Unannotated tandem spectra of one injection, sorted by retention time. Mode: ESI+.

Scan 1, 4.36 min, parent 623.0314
m/z:
125.9621, 269.9218, 287.9337, 289.9296, 290.9147, 331.9432, 351.9499, 353.9461, 373.9547, 393.9630, 395.9590, 413.9707, 415.9657, 455.9829, 457.9769, 475.9887, 477.9849, 478.9832, 540.0038, 541.0049, 558.0149, 623.0318
rel_int:
4, 4, 4, 7, 4, 11, 7, 4, 4, 22, 4, 13, 14, 16, 6, 19, 35, 5, 90, 10, 31, 100

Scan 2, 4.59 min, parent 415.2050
m/z:
91.0199, 107.0529, 119.0552, 120.0591, 133.0361, 135.0533
rel_int:
6, 12, 100, 12, 5, 14

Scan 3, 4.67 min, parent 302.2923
m/z:
88.0401, 95.0506, 102.0580, 106.0538, 284.2786, 285.2850, 302.2928
rel_int:
11, 4, 3, 10, 10, 4, 100

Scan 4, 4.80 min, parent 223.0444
m/z:
130.9714, 169.0107, 190.9802, 191.9790, 207.0117, 208.9930, 209.9928
rel_int:
10, 11, 65, 13, 66, 100, 12

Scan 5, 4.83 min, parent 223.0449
m/z:
150.9972, 169.0120, 190.9788, 191.9785, 192.9786, 207.0125, 208.9926
rel_int:
15, 15, 58, 12, 13, 40, 100

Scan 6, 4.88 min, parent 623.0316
m/z:
269.9216, 289.9296, 290.9136, 331.9428, 351.9496, 353.9466, 393.9634, 395.9594, 413.9697, 415.9662, 455.9832, 457.9786, 475.9897, 477.9854, 478.9871, 540.0040, 541.0065, 558.0148, 559.0223, 623.0318
rel_int:
4, 5, 4, 9, 6, 4, 21, 4, 12, 12, 15, 6, 18, 30, 4, 81, 11, 26, 3, 100

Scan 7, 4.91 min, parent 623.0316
m/z:
269.9216, 287.9338, 289.9295, 290.9124, 311.9358, 331.9428, 351.9505, 353.9456, 373.9549, 393.9629, 395.9590, 413.9691, 415.9648, 455.9818, 457.9789, 475.9893, 477.9854, 478.9821, 540.0039, 541.0067, 558.0151, 623.0321
rel_int:
4, 4, 6, 4, 4, 11, 9, 4, 4, 22, 4, 12, 12, 17, 7, 18, 36, 4, 86, 12, 30, 100

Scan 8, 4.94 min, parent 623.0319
m/z:
125.9616, 269.9203, 287.9340, 289.9307, 290.9145, 291.9255, 331.9434, 351.9508, 353.9477, 373.9572, 393.9623, 395.9592, 413.9711, 415.9654, 455.9834, 457.9773, 475.9893, 477.9854, 540.0040, 541.0076, 558.0143, 623.0318
rel_int:
4, 4, 4, 7, 4, 4, 11, 8, 5, 4, 22, 4, 14, 13, 17, 6, 19, 36, 91, 9, 30, 100

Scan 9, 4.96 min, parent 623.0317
m/z:
269.9203, 287.9336, 289.9288, 290.9138, 329.9461, 331.9435, 333.9382, 351.9496, 353.9457, 393.9630, 413.9695, 415.9654, 455.9825, 457.9777, 475.9899, 477.9851, 478.9873, 540.0035, 541.0061, 558.0147, 559.0211, 623.0315
rel_int:
4, 4, 5, 4, 4, 9, 4, 7, 4, 21, 13, 12, 18, 5, 20, 31, 5, 89, 9, 28, 4, 100

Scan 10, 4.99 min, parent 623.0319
m/z:
125.9618, 289.9311, 291.9254, 329.9466, 331.9432, 351.9506, 353.9452, 373.9569, 393.9628, 395.9600, 413.9707, 415.9668, 455.9820, 457.9789, 475.9900, 477.9849, 478.9862, 540.0040, 541.0073, 558.0153, 623.0317
rel_int:
4, 6, 4, 4, 11, 8, 4, 4, 22, 4, 13, 12, 16, 5, 21, 33, 4, 83, 9, 31, 100

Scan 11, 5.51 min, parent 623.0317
m/z:
289.9303, 290.9138, 291.9250, 329.9478, 331.9430, 333.9373, 351.9498, 353.9461, 393.9629, 395.9587, 413.9707, 415.9654, 455.9821, 457.9786, 475.9894, 477.9856, 478.9847, 540.0035, 541.0063, 558.0143, 559.0155, 623.0317
rel_int:
5, 4, 4, 3, 10, 4, 8, 5, 18, 4, 12, 12, 18, 5, 17, 31, 4, 88, 10, 26, 4, 100

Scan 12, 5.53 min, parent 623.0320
m/z:
269.9225, 287.9333, 289.9298, 290.9134, 291.9252, 331.9423, 351.9498, 353.9469, 373.9560, 393.9631, 395.9593, 413.9705, 415.9662, 455.9824, 457.9775, 475.9886, 477.9847, 540.0038, 541.0049, 558.0151, 623.0322
rel_int:
5, 4, 5, 4, 4, 13, 8, 5, 4, 19, 4, 14, 14, 20, 7, 21, 34, 93, 11, 29, 100

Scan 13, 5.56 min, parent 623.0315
m/z:
289.9291, 291.9248, 331.9434, 333.9394, 351.9504, 393.9623, 413.9702, 415.9651, 455.9818, 457.9788, 475.9890, 477.9857, 478.9846, 540.0040, 541.0053, 558.0149, 623.0323
rel_int:
6, 4, 10, 4, 8, 22, 13, 13, 17, 6, 21, 32, 4, 90, 9, 33, 100

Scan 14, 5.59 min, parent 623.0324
m/z:
125.9627, 269.9223, 289.9295, 290.9135, 291.9233, 331.9421, 351.9492, 353.9458, 393.9635, 413.9698, 415.9649, 455.9827, 457.9778, 475.9891, 477.9848, 478.9836, 540.0033, 541.0067, 558.0145, 623.0320
rel_int:
4, 4, 5, 4, 3, 10, 7, 3, 17, 11, 11, 16, 5, 18, 29, 5, 80, 11, 25, 100

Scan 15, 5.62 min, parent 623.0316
m/z:
269.9220, 287.9344, 289.9291, 290.9145, 329.9467, 331.9422, 333.9377, 351.9498, 353.9462, 393.9627, 395.9587, 413.9709, 415.9651, 455.9819, 457.9773, 475.9891, 477.9852, 540.0042, 541.0092, 558.0159, 559.0192, 623.0319
rel_int:
4, 4, 6, 4, 4, 11, 4, 7, 4, 17, 4, 11, 13, 16, 5, 16, 30, 82, 10, 27, 4, 100

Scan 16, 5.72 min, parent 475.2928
m/z:
80.9103, 147.0868, 251.0306, 252.0354, 269.0450, 307.0979, 308.1009, 363.1626, 364.1624, 419.2331
rel_int:
3, 3, 100, 12, 3, 78, 18, 78, 19, 6

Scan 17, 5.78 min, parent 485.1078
m/z:
485.1076
rel_int:
100

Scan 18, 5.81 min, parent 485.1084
m/z:
225.0379, 227.0232, 485.1072
rel_int:
4, 5, 100

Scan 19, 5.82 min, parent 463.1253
m/z:
73.0094, 149.0188, 167.0320, 207.0125, 223.0448, 224.0461, 225.0243, 226.0245, 227.0217, 266.9859, 281.0374, 282.0362, 283.0183, 284.9961, 285.9959, 297.0660, 298.0707, 299.0486, 300.0492, 301.0445, 303.0075, 355.0610
rel_int:
5, 9, 13, 23, 67, 9, 96, 23, 7, 5, 26, 10, 13, 25, 5, 6, 4, 100, 29, 17, 6, 6

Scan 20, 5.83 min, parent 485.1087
m/z:
223.0534, 225.0356, 485.1068
rel_int:
5, 5, 100

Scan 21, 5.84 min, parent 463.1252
m/z:
149.0193, 167.0307, 207.0117, 223.0449, 224.0458, 225.0250, 226.0250, 227.0220, 266.9851, 281.0365, 282.0381, 283.0203, 284.9959, 297.0682, 299.0484, 300.0513, 301.0491, 355.0588
rel_int:
4, 9, 18, 58, 18, 93, 15, 9, 5, 24, 8, 9, 15, 3, 100, 30, 17, 12

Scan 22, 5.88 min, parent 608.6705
m/z:
184.0508, 296.3179, 297.3181, 352.3878, 353.3893, 590.6581, 608.6680
rel_int:
5, 24, 9, 13, 9, 12, 100

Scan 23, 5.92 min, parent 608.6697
m/z:
296.3178, 300.3111, 352.3812, 353.3862, 590.6553, 608.6700
rel_int:
8, 5, 14, 9, 6, 100

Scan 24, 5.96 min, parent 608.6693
m/z:
296.3141, 352.3830, 353.3894, 590.6573, 608.6716
rel_int:
15, 25, 13, 5, 100

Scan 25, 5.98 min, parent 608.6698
m/z:
296.3169, 297.3260, 300.3135, 352.3857, 353.3931, 590.6544, 591.6679, 605.4309, 608.6699
rel_int:
17, 9, 9, 14, 9, 6, 5, 5, 100

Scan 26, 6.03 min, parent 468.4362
m/z:
102.0591, 225.0162, 311.2812, 312.2914, 328.3067, 329.3148, 368.3454, 369.3514, 468.4398
rel_int:
12, 9, 60, 20, 13, 12, 100, 21, 43

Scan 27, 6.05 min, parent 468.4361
m/z:
102.0587, 311.2812, 312.2830, 328.3089, 353.2590, 368.3429, 369.3483, 468.4364
rel_int:
20, 81, 12, 17, 9, 100, 45, 57

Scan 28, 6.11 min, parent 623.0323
m/z:
289.9304, 331.9434, 351.9507, 393.9635, 395.9587, 413.9696, 415.9653, 455.9840, 457.9784, 475.9897, 477.9857, 540.0037, 541.0080, 558.0162, 623.0319
rel_int:
6, 9, 6, 18, 4, 10, 10, 16, 5, 15, 31, 79, 10, 27, 100

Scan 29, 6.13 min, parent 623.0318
m/z:
287.9336, 289.9296, 290.9144, 291.9248, 311.9351, 331.9427, 351.9503, 353.9460, 373.9558, 393.9628, 395.9587, 413.9695, 415.9658, 455.9830, 457.9768, 475.9900, 477.9853, 478.9857, 540.0033, 541.0060, 558.0148, 623.0316
rel_int:
4, 8, 4, 5, 4, 12, 10, 5, 5, 23, 5, 15, 13, 20, 7, 21, 37, 4, 91, 12, 28, 100

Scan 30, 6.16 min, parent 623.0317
m/z:
125.9623, 269.9229, 287.9348, 289.9301, 290.9138, 291.9243, 329.9469, 331.9431, 351.9507, 353.9449, 393.9633, 395.9605, 413.9694, 415.9655, 455.9825, 457.9785, 475.9892, 477.9851, 540.0040, 541.0061, 558.0142, 623.0316
rel_int:
5, 5, 4, 7, 4, 5, 4, 10, 8, 4, 22, 4, 15, 11, 19, 5, 21, 34, 92, 13, 30, 100

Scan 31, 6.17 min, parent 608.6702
m/z:
296.3176, 297.3204, 300.3177, 352.3844, 353.3876, 356.3746, 590.6599, 606.6745, 608.6705
rel_int:
17, 2, 3, 11, 4, 2, 7, 2, 100

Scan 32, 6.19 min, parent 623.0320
m/z:
289.9294, 291.9243, 331.9433, 351.9500, 353.9446, 373.9551, 393.9633, 395.9577, 413.9700, 415.9665, 455.9818, 457.9807, 475.9895, 477.9852, 478.9837, 540.0043, 541.0054, 558.0149, 623.0322
rel_int:
6, 4, 9, 8, 3, 4, 19, 4, 13, 11, 17, 5, 19, 32, 4, 86, 10, 29, 100

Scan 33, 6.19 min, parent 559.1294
m/z:
223.0437, 224.0462, 225.0215, 225.0450, 227.0247, 283.0357, 283.2540, 301.0491, 357.0584, 358.0548, 559.1290
rel_int:
3, 2, 3, 4, 2, 2, 2, 2, 6, 3, 100

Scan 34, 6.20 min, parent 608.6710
m/z:
283.2541, 296.3188, 297.3225, 300.3159, 352.3847, 353.3857, 356.3774, 590.6545, 591.6539, 606.6973, 608.6711
rel_int:
2, 28, 5, 4, 19, 6, 3, 9, 3, 2, 100

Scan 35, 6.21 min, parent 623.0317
m/z:
125.9622, 269.9215, 289.9299, 290.9147, 291.9265, 329.9475, 331.9423, 351.9507, 353.9454, 393.9630, 395.9578, 413.9710, 415.9657, 455.9827, 457.9777, 475.9901, 477.9849, 540.0040, 541.0062, 558.0143, 559.0171, 623.0320
rel_int:
4, 5, 7, 5, 4, 4, 11, 8, 4, 20, 4, 14, 14, 18, 7, 22, 38, 96, 11, 31, 4, 100

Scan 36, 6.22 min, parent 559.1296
m/z:
209.0092, 223.0448, 224.0452, 225.0231, 225.0402, 226.0271, 227.0223, 283.0304, 284.9992, 285.9956, 286.9955, 287.9939, 299.0502, 300.0485, 301.0485, 355.0617, 356.0629, 357.0561, 358.0592, 359.0626, 374.0874, 559.1294
rel_int:
1, 4, 4, 3, 3, 2, 3, 2, 3, 2, 3, 1, 4, 2, 5, 3, 2, 8, 2, 1, 1, 100

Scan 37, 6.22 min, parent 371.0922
m/z:
73.0092, 91.0220, 149.0176, 150.9980, 167.0310, 169.0098, 250.9513, 252.9543, 266.9847, 267.9834, 268.9644, 269.9655, 281.0367, 283.0180, 284.9959, 285.9946, 286.9930, 299.0494, 300.0486, 301.0537, 303.0064, 368.4153
rel_int:
23, 23, 20, 5, 9, 8, 8, 5, 51, 8, 25, 13, 18, 20, 100, 25, 15, 68, 11, 6, 17, 6

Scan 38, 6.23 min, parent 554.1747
m/z:
73.0086, 207.0123, 223.0441, 224.0461, 225.0244, 226.0232, 227.0221, 266.9818, 281.0381, 284.9958, 285.9975, 286.9947, 297.0693, 299.0485, 300.0478, 301.0472, 355.0605, 356.0621, 357.0583, 359.0172, 371.0918, 373.0744
rel_int:
10, 9, 91, 16, 55, 9, 6, 16, 22, 57, 20, 5, 6, 81, 17, 12, 100, 29, 18, 7, 13, 8

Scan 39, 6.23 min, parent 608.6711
m/z:
282.3052, 291.1453, 296.3178, 297.3230, 300.3123, 352.3847, 353.3922, 590.6575, 608.6693
rel_int:
3, 2, 17, 6, 2, 20, 5, 11, 100

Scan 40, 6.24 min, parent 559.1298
m/z:
73.0085, 223.0441, 224.0437, 225.0380, 226.0258, 227.0239, 283.0392, 284.9972, 285.9959, 286.9911, 287.9979, 299.0493, 300.0514, 301.0459, 301.1952, 302.0458, 303.0442, 355.0585, 356.0592, 357.0565, 358.0618, 559.1289
rel_int:
1, 4, 3, 3, 2, 4, 1, 1, 2, 3, 1, 2, 1, 4, 1, 2, 1, 1, 2, 5, 2, 100

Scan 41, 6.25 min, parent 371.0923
m/z:
73.0090, 91.0216, 149.0190, 167.0302, 169.0112, 225.0256, 250.9501, 266.9813, 268.9618, 269.9666, 281.0380, 282.0364, 283.0155, 284.9961, 285.9946, 286.9932, 299.0500, 300.0503, 303.0070, 355.0584, 368.4128, 369.4173
rel_int:
30, 9, 17, 9, 8, 7, 6, 44, 38, 10, 14, 5, 16, 100, 21, 10, 42, 8, 6, 5, 12, 5

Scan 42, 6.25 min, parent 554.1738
m/z:
73.0085, 207.0112, 223.0444, 224.0451, 225.0237, 226.0237, 227.0190, 266.9835, 281.0362, 284.9955, 285.9951, 286.9936, 299.0486, 300.0489, 301.0466, 303.0060, 355.0596, 356.0589, 357.0565, 358.0597, 359.0236, 371.0929
rel_int:
11, 13, 100, 16, 58, 12, 7, 22, 21, 67, 14, 10, 66, 20, 9, 6, 92, 31, 16, 5, 7, 14

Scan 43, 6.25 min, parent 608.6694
m/z:
296.3174, 297.3241, 300.3157, 352.3855, 353.3867, 590.6600, 591.6654, 606.3889, 608.6692
rel_int:
16, 4, 5, 18, 8, 5, 2, 2, 100

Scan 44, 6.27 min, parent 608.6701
m/z:
296.3190, 297.3195, 300.3103, 301.3173, 338.3668, 352.3844, 353.3863, 590.6619, 591.6445, 591.6767, 608.6708
rel_int:
21, 5, 4, 2, 2, 20, 6, 6, 2, 3, 100

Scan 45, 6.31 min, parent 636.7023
m/z:
309.2699, 324.3561, 352.3867, 636.7029
rel_int:
5, 19, 20, 100

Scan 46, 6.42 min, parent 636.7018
m/z:
324.3517, 352.3829, 619.6925, 634.1523, 636.7018
rel_int:
24, 20, 9, 5, 100

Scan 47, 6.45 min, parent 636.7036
m/z:
324.3522, 325.3535, 352.3826, 437.1932, 618.6941, 635.1448, 636.7015
rel_int:
18, 5, 9, 4, 9, 7, 100

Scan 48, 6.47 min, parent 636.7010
m/z:
242.8312, 283.2519, 324.3537, 325.3573, 352.3840, 353.3872, 380.4203, 618.6940, 635.1572, 636.7029
rel_int:
4, 7, 20, 5, 8, 5, 4, 6, 7, 100

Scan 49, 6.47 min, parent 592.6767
m/z:
210.1328, 311.2877, 592.6750
rel_int:
7, 3, 100

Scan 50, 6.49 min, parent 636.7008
m/z:
324.3473, 352.3835, 353.3896, 618.6944, 619.7034, 633.4594, 634.7177, 635.1432, 636.7014
rel_int:
17, 21, 6, 8, 4, 4, 6, 4, 100

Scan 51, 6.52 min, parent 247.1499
m/z:
83.0248, 107.0285, 124.0575, 125.0633, 148.0614, 165.0877
rel_int:
4, 11, 100, 6, 18, 4

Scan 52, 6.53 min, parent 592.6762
m/z:
210.1267, 284.3168, 285.0003, 310.2973, 355.0607, 400.9826, 592.6740
rel_int:
4, 3, 3, 3, 3, 2, 100

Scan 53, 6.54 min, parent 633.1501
m/z:
73.0084, 167.0285, 223.0448, 224.0442, 225.0283, 227.0128, 284.9940, 285.9939, 299.0496, 301.0431, 324.3497, 352.3824, 355.0673, 356.0594, 357.0576, 358.0601, 361.0169, 371.0864, 372.0982, 373.0949, 431.0855, 633.1502
rel_int:
2, 2, 4, 2, 2, 2, 2, 2, 5, 4, 2, 4, 4, 7, 9, 4, 3, 2, 2, 2, 2, 100

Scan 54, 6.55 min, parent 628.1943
m/z:
167.0288, 223.0441, 224.0466, 225.0250, 226.0243, 266.9852, 281.0358, 284.9952, 285.9987, 297.0738, 299.0491, 300.0498, 342.0108, 355.0603, 356.0608, 357.0588, 359.0192, 360.0210, 371.0888, 372.0900, 429.0818, 625.0380
rel_int:
7, 53, 17, 27, 7, 11, 16, 40, 14, 8, 48, 14, 5, 100, 39, 16, 32, 9, 27, 7, 9, 9

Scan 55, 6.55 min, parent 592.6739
m/z:
149.0158, 167.0316, 210.1294, 239.0745, 284.3219, 284.9977, 299.0490, 310.2966, 311.2913, 355.0624, 356.0648, 373.0630, 420.9905, 592.6740
rel_int:
3, 6, 3, 3, 3, 5, 5, 3, 2, 9, 3, 2, 2, 100

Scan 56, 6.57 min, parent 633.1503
m/z:
73.0090, 223.0430, 224.0459, 225.0408, 266.9830, 284.9932, 286.0000, 286.9920, 299.0491, 300.0495, 301.0488, 343.0094, 352.3867, 355.0581, 356.0597, 357.0599, 358.0578, 359.0565, 361.0185, 373.0885, 431.0844, 633.1498
rel_int:
2, 4, 3, 4, 1, 2, 2, 4, 4, 2, 6, 1, 2, 5, 5, 14, 3, 1, 2, 3, 2, 100

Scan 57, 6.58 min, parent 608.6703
m/z:
73.0079, 91.0242, 223.0458, 225.0237, 266.9841, 284.9953, 296.3184, 297.3230, 299.0478, 303.0048, 352.3840, 353.3878, 355.0602, 356.0619, 357.0598, 359.0204, 371.0917, 373.0753, 429.0833, 590.6579, 591.6655, 608.6706
rel_int:
3, 2, 9, 5, 5, 14, 17, 4, 9, 2, 16, 6, 29, 7, 3, 6, 7, 2, 2, 6, 3, 100

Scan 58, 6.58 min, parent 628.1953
m/z:
73.0083, 167.0304, 223.0447, 224.0447, 225.0253, 226.0235, 266.9833, 281.0372, 284.9951, 285.9967, 299.0485, 300.0492, 301.0481, 341.0060, 355.0595, 356.0604, 357.0570, 359.0189, 360.0186, 361.0180, 371.0905, 429.0823
rel_int:
8, 7, 50, 8, 23, 7, 11, 11, 38, 10, 46, 10, 7, 7, 100, 34, 20, 22, 7, 6, 18, 9

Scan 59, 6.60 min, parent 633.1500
m/z:
167.0326, 223.0450, 224.0435, 225.0284, 227.0228, 284.9943, 285.9961, 286.9955, 287.9972, 299.0510, 300.0504, 301.0476, 324.3504, 352.3834, 355.0629, 356.0609, 357.0569, 358.0564, 359.0197, 361.0198, 373.0882, 633.1497
rel_int:
2, 5, 3, 4, 2, 3, 2, 4, 2, 5, 4, 5, 2, 2, 6, 6, 11, 4, 2, 3, 2, 100

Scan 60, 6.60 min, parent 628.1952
m/z:
149.0188, 167.0301, 223.0449, 224.0453, 225.0248, 266.9846, 281.0370, 284.9963, 285.9954, 297.0684, 299.0486, 300.0500, 301.0457, 303.0056, 341.0075, 355.0604, 356.0614, 357.0583, 359.0191, 360.0177, 371.0912, 429.0819
rel_int:
7, 7, 45, 11, 21, 11, 11, 32, 6, 6, 45, 12, 7, 6, 9, 100, 33, 21, 22, 7, 17, 10

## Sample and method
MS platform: impact HD
Study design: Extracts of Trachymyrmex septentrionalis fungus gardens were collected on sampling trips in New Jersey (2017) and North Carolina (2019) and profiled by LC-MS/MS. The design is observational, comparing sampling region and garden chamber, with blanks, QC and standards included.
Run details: run type: blank
Title: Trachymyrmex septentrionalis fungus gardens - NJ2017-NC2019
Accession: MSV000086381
